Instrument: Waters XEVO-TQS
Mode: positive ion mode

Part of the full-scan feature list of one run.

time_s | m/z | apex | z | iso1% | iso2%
61 | 750.634 | 1.4e7 | - | - | -
61 | 687.203 | 1.2e7 | - | - | -
62 | 261.072 | 2.2e7 | - | - | -
62 | 261.200 | 1.8e7 | - | - | -
62 | 371.052 | 1.8e7 | - | - | -
62 | 261.008 | 1.8e7 | - | - | -
62 | 261.136 | 1.8e7 | - | - | -
62 | 260.944 | 1.7e7 | - | - | -
62 | 260.880 | 1.6e7 | - | - | -
62 | 686.819 | 1.5e7 | - | - | -
62 | 261.264 | 1.5e7 | - | - | -
62 | 261.328 | 1.4e7 | - | - | -
62 | 687.139 | 1.4e7 | - | - | -
62 | 502.983 | 1.2e7 | - | - | -
63 | 145.067 | 2.3e7 | - | - | -
63 | 145.131 | 2.3e7 | - | - | -
63 | 144.747 | 2.3e7 | - | - | -
63 | 144.619 | 1.9e7 | - | - | -
63 | 535.949 | 1.8e7 | - | - | -
63 | 370.988 | 1.8e7 | - | - | -
63 | 349.031 | 1.8e7 | - | - | -
63 | 415.414 | 1.8e7 | - | - | -
63 | 370.860 | 1.8e7 | - | - | -
63 | 414.774 | 1.5e7 | - | - | -
63 | 612.313 | 1.5e7 | - | - | -
63 | 260.752 | 1.5e7 | - | - | -
63 | 371.436 | 1.4e7 | - | - | -
64 | 610.969 | 2.4e7 | - | - | -
64 | 144.939 | 2.3e7 | - | - | -
64 | 611.225 | 2.1e7 | - | - | -
64 | 144.683 | 2.0e7 | - | - | -
64 | 536.397 | 1.9e7 | - | - | -
64 | 348.839 | 1.7e7 | - | - | -
64 | 612.249 | 1.6e7 | - | - | -
64 | 686.947 | 1.6e7 | - | - | -
64 | 535.565 | 1.5e7 | - | - | -
64 | 393.137 | 1.4e7 | - | - | -
65 | 542.094 | 2.9e7 | - | - | -
65 | 542.158 | 2.9e7 | - | - | -
65 | 542.542 | 2.9e7 | - | - | -
65 | 542.286 | 2.8e7 | - | - | -
65 | 542.478 | 2.8e7 | - | - | -
65 | 513.673 | 2.7e7 | - | - | -
65 | 542.222 | 2.7e7 | - | - | -
65 | 570.707 | 2.7e7 | - | - | -
65 | 145.003 | 2.6e7 | - | - | -
65 | 542.606 | 2.4e7 | - | - | -
65 | 144.875 | 2.3e7 | - | - | -
65 | 542.030 | 2.3e7 | - | - | -
65 | 570.835 | 2.3e7 | - | - | -
65 | 145.195 | 2.0e7 | - | - | -
65 | 609.433 | 2.0e7 | - | - | -
65 | 541.902 | 2.0e7 | - | - | -
65 | 348.967 | 1.9e7 | - | - | -
65 | 488.709 | 1.9e7 | - | - | -
65 | 571.027 | 1.8e7 | - | - | -
65 | 611.417 | 1.7e7 | - | - | -
65 | 349.095 | 1.7e7 | - | - | -
65 | 349.159 | 1.6e7 | - | - | -
65 | 349.223 | 1.6e7 | - | - | -
65 | 348.903 | 1.6e7 | - | - | -
65 | 686.883 | 1.5e7 | - | - | -
65 | 760.747 | 1.5e7 | - | - | -
67 | 488.325 | 2.9e7 | - | - | -
67 | 460.672 | 2.8e7 | - | - | -
67 | 488.389 | 2.8e7 | - | - | -
67 | 488.197 | 2.7e7 | - | - | -
67 | 516.810 | 2.7e7 | - | - | -
67 | 570.771 | 2.5e7 | - | - | -
67 | 488.645 | 2.4e7 | - | - | -
67 | 541.966 | 2.4e7 | - | - | -
67 | 488.581 | 2.4e7 | - | - | -
67 | 542.670 | 2.3e7 | - | - | -
67 | 570.899 | 2.2e7 | - | - | -
67 | 571.411 | 2.1e7 | - | - | -
67 | 571.219 | 2.0e7 | - | - | -
67 | 571.347 | 1.9e7 | - | - | -
67 | 571.283 | 1.9e7 | - | - | -
67 | 569.875 | 1.9e7 | - | - | -
67 | 144.555 | 1.9e7 | - | - | -
67 | 571.475 | 1.8e7 | - | - | -
67 | 571.539 | 1.8e7 | - | - | -
67 | 541.838 | 1.8e7 | - | - | -
67 | 571.091 | 1.8e7 | - | - | -
67 | 542.734 | 1.7e7 | - | - | -
67 | 611.545 | 1.7e7 | - | - | -
67 | 686.755 | 1.4e7 | - | - | -
68 | 570.643 | 2.9e7 | - | - | -
68 | 609.497 | 2.5e7 | - | - | -
68 | 460.736 | 2.3e7 | - | - | -
68 | 571.155 | 2.0e7 | - | - | -
68 | 535.885 | 1.8e7 | - | - | -
68 | 570.963 | 1.8e7 | - | - | -
68 | 611.609 | 1.7e7 | - | - | -
68 | 611.481 | 1.7e7 | - | - | -
68 | 686.499 | 1.6e7 | - | - | -
68 | 571.667 | 1.5e7 | - | - | -
68 | 687.011 | 1.5e7 | - | - | -
69 | 401.907 | 2.9e7 | - | - | -
69 | 402.483 | 2.9e7 | - | - | -
69 | 401.971 | 2.7e7 | - | - | -
69 | 402.548 | 2.6e7 | - | - | -
69 | 402.611 | 2.4e7 | - | - | -
69 | 401.843 | 2.2e7 | - | - | -
69 | 610.649 | 2.1e7 | - | - | -
69 | 611.801 | 2.0e7 | - | - | -
69 | 833.522 | 1.5e7 | - | - | -
70 | 326.049 | 2.9e7 | - | - | -
70 | 326.369 | 2.8e7 | - | - | -
70 | 326.561 | 2.7e7 | - | - | -
70 | 326.498 | 2.6e7 | - | - | -
70 | 610.329 | 2.5e7 | - | - | -
70 | 325.985 | 2.5e7 | - | - | -
70 | 610.457 | 2.3e7 | - | - | -
70 | 326.690 | 2.1e7 | - | - | -
70 | 325.921 | 2.0e7 | - | - | -
70 | 611.993 | 2.0e7 | - | - | -
70 | 326.626 | 1.9e7 | - | - | -
70 | 611.929 | 1.9e7 | - | - | -
70 | 612.185 | 1.9e7 | - | - | -
70 | 389.233 | 1.8e7 | - | - | -
71 | 387.760 | 2.7e7 | - | - | -
71 | 268.498 | 2.4e7 | - | - | -
71 | 610.521 | 2.3e7 | - | - | -
71 | 388.720 | 2.2e7 | - | - | -
71 | 610.905 | 2.2e7 | - | - | -
71 | 833.458 | 1.6e7 | - | - | -
72 | 268.434 | 2.6e7 | - | - | -
72 | 268.370 | 2.6e7 | - | - | -
72 | 362.794 | 1.8e7 | - | - | -
73 | 610.585 | 2.1e7 | - | - | -
73 | 268.562 | 1.8e7 | - | - | -
74 | 334.756 | 2.7e7 | - | - | -
74 | 240.586 | 2.0e7 | - | - | -
75 | 305.692 | 2.3e7 | - | - | -
75 | 239.754 | 2.3e7 | - | - | -
75 | 305.756 | 1.6e7 | - | - | -
75 | 331.555 | 1.5e7 | - | - | -
77 | 346.278 | 1.5e7 | - | - | -
79 | 612.121 | 2.2e7 | - | - | -
79 | 760.939 | 1.4e7 | - | - | -
79 | 325.921 | 1.3e7 | - | - | -
80 | 611.673 | 1.7e7 | - | - | -
80 | 535.565 | 1.5e7 | - | - | -
81 | 335.268 | 1.3e7 | - | - | -
81 | 541.902 | 1.3e7 | - | - | -
82 | 686.563 | 1.4e7 | - | - | -
83 | 833.714 | 1.4e7 | - | - | -
84 | 610.841 | 2.2e7 | - | - | -
84 | 349.351 | 1.5e7 | - | - | -
84 | 833.650 | 1.4e7 | - | - | -
84 | 687.075 | 1.4e7 | - | - | -
84 | 833.586 | 1.3e7 | - | - | -
84 | 348.903 | 1.3e7 | - | - | -
85 | 542.670 | 1.4e7 | - | - | -
85 | 609.369 | 1.3e7 | - | - | -
87 | 349.223 | 1.6e7 | - | - | -
87 | 686.755 | 1.4e7 | - | - | -
88 | 535.629 | 1.6e7 | - | - | -
89 | 687.011 | 1.3e7 | - | - | -
89 | 488.197 | 1.3e7 | - | - | -
91 | 833.842 | 1.5e7 | - | - | -
92 | 610.713 | 2.1e7 | - | - | -
92 | 488.261 | 1.4e7 | - | - | -
92 | 401.843 | 1.2e7 | - | - | -
93 | 611.033 | 2.3e7 | - | - | -
93 | 611.097 | 2.2e7 | - | - | -
93 | 460.672 | 1.4e7 | - | - | -
94 | 612.377 | 1.5e7 | - | - | -
95 | 760.747 | 1.7e7 | - | - | -
95 | 541.902 | 1.4e7 | - | - | -
96 | 331.555 | 1.5e7 | - | - | -
96 | 348.903 | 1.3e7 | - | - | -
97 | 611.161 | 2.1e7 | - | - | -
97 | 611.737 | 1.8e7 | - | - | -
97 | 611.353 | 1.7e7 | - | - | -
97 | 488.517 | 1.3e7 | - | - | -
98 | 535.693 | 1.8e7 | - | - | -
99 | 349.159 | 1.7e7 | - | - | -
99 | 833.778 | 1.6e7 | - | - | -
99 | 536.333 | 1.5e7 | - | - | -
99 | 457.663 | 1.5e7 | - | - | -
100 | 611.289 | 1.9e7 | - | - | -
102 | 761.003 | 1.4e7 | - | - | -
102 | 687.075 | 1.3e7 | - | - | -
102 | 571.347 | 1.3e7 | - | - | -
104 | 686.947 | 1.4e7 | - | - | -
104 | 305.756 | 1.2e7 | - | - | -
105 | 686.627 | 1.4e7 | - | - | -
105 | 393.201 | 1.2e7 | - | - | -
106 | 348.839 | 1.3e7 | - | - | -
108 | 570.835 | 1.3e7 | - | - | -
109 | 393.137 | 1.4e7 | - | - | -
110 | 349.095 | 1.7e7 | - | - | -
110 | 687.011 | 1.5e7 | - | - | -
111 | 326.626 | 1.4e7 | - | - | -
111 | 488.389 | 1.2e7 | - | - | -
111 | 325.921 | 1.2e7 | - | - | -
112 | 536.269 | 1.5e7 | - | - | -
112 | 401.907 | 1.3e7 | - | - | -
